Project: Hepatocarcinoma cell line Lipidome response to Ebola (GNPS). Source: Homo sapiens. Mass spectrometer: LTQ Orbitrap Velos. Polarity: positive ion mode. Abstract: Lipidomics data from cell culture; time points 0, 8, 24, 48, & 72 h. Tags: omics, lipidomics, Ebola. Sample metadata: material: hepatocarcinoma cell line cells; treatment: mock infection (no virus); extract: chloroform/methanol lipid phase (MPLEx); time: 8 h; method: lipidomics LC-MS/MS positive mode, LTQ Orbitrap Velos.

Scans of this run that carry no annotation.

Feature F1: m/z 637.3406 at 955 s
STRONG [>20%] at m/z 375.1501 / 431.2258.
MEDIUM [5-20%] at m/z 367.2662 / 581.3120.
WEAK [<5%] at m/z 225.1674 / 255.0947 / 281.1361 / 297.1656 / 311.1813 / 315.1746 / 319.1533 / 337.2397 / 353.2212 / 355.3246 / 371.2566 / 385.2751 / 417.2191 / 449.1950 / 525.3513 / 605.4337 / 619.4775.

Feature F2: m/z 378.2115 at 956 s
STRONG [>20%] at m/z 97.0986 / 99.0752 / 101.1353 / 111.1382 / 113.1453 / 115.1337 / 123.0883 / 141.1332 / 157.1974 / 248.2675 / 318.0793 / 359.3933 / 360.2903 / 361.2186.
MEDIUM [5-20%] at m/z 82.9801 / 85.0747 / 95.0685 / 109.0951 / 117.0095 / 125.1538 / 129.0681 / 131.0925 / 137.1425 / 143.1577 / 155.1019 / 159.1193 / 171.1250 / 231.0054 / 243.2758 / 271.1381 / 290.3152 / 295.2784 / 304.2946 / 311.2907 / 319.3560 / 342.1771.

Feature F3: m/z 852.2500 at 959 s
STRONG [>20%] at m/z 355.0885 / 817.1966.
MEDIUM [5-20%] at m/z 281.0152 / 356.1401 / 357.0699 / 371.1006 / 372.1346 / 373.1179 / 429.1838 / 431.1462 / 445.1604 / 446.1489 / 447.2026 / 503.1138 / 505.1666 / 579.1171 / 815.8141.
WEAK [<5%] at m/z 223.0036 / 267.1129 / 282.0155 / 283.0925 / 297.1809 / 299.0238 / 341.1335 / 342.1592 / 343.1072 / 430.1938 / 504.1707 / 519.2952 / 521.2145 / 577.2491 / 578.2109 / 595.2099 / 765.6208 / 801.3682 / 814.9825.

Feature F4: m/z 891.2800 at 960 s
STRONG [>20%] at m/z 306.1198 / 447.1779 / 547.2615 / 591.5843 / 601.5829 / 603.6332 / 605.6066 / 608.2604 / 633.5557 / 634.5111 / 649.5697 / 719.4957 / 745.5503 / 746.6401 / 759.6143 / 760.4946 / 761.6063 / 787.0709 / 802.8099 / 803.5538 / 820.6406 / 830.9924 / 831.8334 / 832.7316 / 833.7325 / 845.8576 / 855.6288 / 872.7491 / 873.6255.
MEDIUM [5-20%] at m/z 417.3612 / 485.4350 / 489.3112 / 573.4360 / 587.4755 / 631.5013 / 703.5455.

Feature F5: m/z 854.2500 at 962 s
STRONG [>20%] at m/z 357.0721 / 767.5577 / 818.4900 / 819.2541.
MEDIUM [5-20%] at m/z 283.0175 / 355.0350 / 356.0710 / 358.0803 / 359.1577 / 371.1599 / 372.0766 / 373.1505 / 374.1503 / 431.1253 / 433.0914 / 447.2174 / 448.0981 / 504.0511 / 505.1393 / 506.1691 / 507.1172 / 579.1187 / 580.1180 / 803.0780 / 837.7764.
WEAK [<5%] at m/z 280.9549 / 299.1059 / 342.2050 / 429.1846 / 432.1378 / 446.2085 / 581.1474 / 595.0995 / 768.1966 / 817.1540 / 836.7181.

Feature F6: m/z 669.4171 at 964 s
STRONG [>20%] at m/z 308.1137 / 309.1453 / 362.3738 / 539.2729 / 595.4105 / 609.3842 / 611.3898 / 651.4220.
MEDIUM [5-20%] at m/z 209.2545 / 239.1040 / 253.1139 / 295.1392 / 297.1318 / 324.9031 / 326.3407 / 339.1794 / 367.1971 / 369.1646 / 381.1056 / 397.2869 / 421.1813 / 423.3717 / 425.2130 / 453.0257 / 479.4775 / 523.3976 / 537.3562 / 548.2294 / 569.2763 / 571.4927 / 575.3187 / 579.1364 / 581.3955 / 623.4505 / 635.3879 / 652.4849.

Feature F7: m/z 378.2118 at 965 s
STRONG [>20%] at m/z 97.1308 / 99.0680 / 111.0531 / 113.0356 / 115.0183 / 157.1133 / 248.2335 / 359.3538 / 360.2483 / 361.2518.
MEDIUM [5-20%] at m/z 85.0549 / 91.0770 / 109.1452 / 121.1646 / 123.0765 / 124.1486 / 125.0544 / 127.0480 / 142.1703 / 151.1736 / 153.1334 / 155.1802 / 165.1828 / 181.1409 / 195.2365 / 231.2038 / 278.0674 / 290.3545 / 304.2335 / 318.2982 / 320.3231 / 326.9242 / 331.2701 / 334.3067 / 341.3177 / 343.3041.

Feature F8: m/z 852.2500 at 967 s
STRONG [>20%] at m/z 355.1241 / 357.1852 / 816.2456 / 817.2531.
MEDIUM [5-20%] at m/z 281.1039 / 283.1509 / 356.2219 / 371.1701 / 372.1828 / 373.2303 / 429.2164 / 430.2518 / 431.1031 / 445.1617 / 446.2040 / 447.2463 / 503.2143 / 504.2240 / 505.1874 / 578.5455 / 579.2817 / 792.7656 / 814.8760 / 834.6966.
WEAK [<5%] at m/z 222.7906 / 267.0298 / 268.0564 / 285.1187 / 297.1315 / 299.2295 / 341.1585 / 342.0829 / 520.2898 / 521.3318 / 594.2666 / 595.3036.

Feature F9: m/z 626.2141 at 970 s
STRONG [>20%] at m/z 281.0327 / 339.3165 / 341.3769 / 445.0950 / 519.1292.
MEDIUM [5-20%] at m/z 297.0399 / 299.0190 / 313.1343 / 340.3369 / 342.4203 / 369.1297 / 429.0862 / 608.5162 / 609.3015.
WEAK [<5%] at m/z 157.0535 / 171.1541 / 199.1444 / 203.2436 / 221.1770 / 239.0722 / 267.3319 / 269.2356 / 314.2143 / 337.3526 / 351.2682 / 355.0154 / 361.3843 / 387.0975 / 395.3820 / 444.4610 / 445.9236 / 503.1454 / 517.5063 / 565.3868 / 567.3380 / 607.4640.

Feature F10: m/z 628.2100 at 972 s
STRONG [>20%] at m/z 281.0706 / 299.1771 / 345.3163 / 447.1253 / 521.2509 / 610.5508 / 611.4355.
MEDIUM [5-20%] at m/z 145.1658 / 177.2021 / 247.2979 / 265.3035 / 282.0526 / 283.1333 / 297.2326 / 313.1535 / 315.1204 / 327.3357 / 340.4048 / 341.4043 / 346.3158 / 371.2909 / 429.2729 / 431.1795 / 445.1362 / 446.2080 / 469.4257 / 519.2608 / 520.2482 / 553.4085 / 554.3972 / 571.5534 / 592.4668 / 609.5411.
WEAK [<5%] at m/z 203.1540 / 211.1378 / 551.4752.

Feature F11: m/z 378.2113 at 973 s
STRONG [>20%] at m/z 97.1365 / 99.0695 / 101.0996 / 113.1087 / 115.1107 / 123.1607 / 141.1256 / 157.1479 / 248.2653 / 318.1301 / 360.3000 / 361.2759.
MEDIUM [5-20%] at m/z 87.0417 / 93.1031 / 117.1417 / 121.0974 / 125.0486 / 129.1293 / 131.1763 / 137.1678 / 142.0891 / 159.1358 / 169.1375 / 209.1677 / 215.2050 / 230.9961 / 285.2828 / 290.2252 / 300.3031 / 303.1479 / 311.0947 / 334.1623 / 343.1317 / 359.3721 / 363.2307.
WEAK [<5%] at m/z 187.1625.

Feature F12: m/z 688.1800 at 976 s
STRONG [>20%] at m/z 184.0732 / 223.0637 / 224.0641 / 225.0471 / 281.0511 / 282.0513 / 283.0484 / 285.0096 / 299.0614 / 301.0590 / 355.0701 / 356.0706 / 357.0675.
MEDIUM [5-20%] at m/z 149.0446 / 207.0325 / 226.0426 / 227.0387 / 266.9995 / 268.9964 / 286.0089 / 287.0073 / 300.0622 / 341.0175 / 342.0194 / 343.0146 / 359.0281 / 361.0257 / 429.0900 / 430.0853 / 431.0870.
WEAK [<5%] at m/z 209.0273 / 267.9970 / 297.0825 / 298.0832 / 360.0280 / 371.1007.
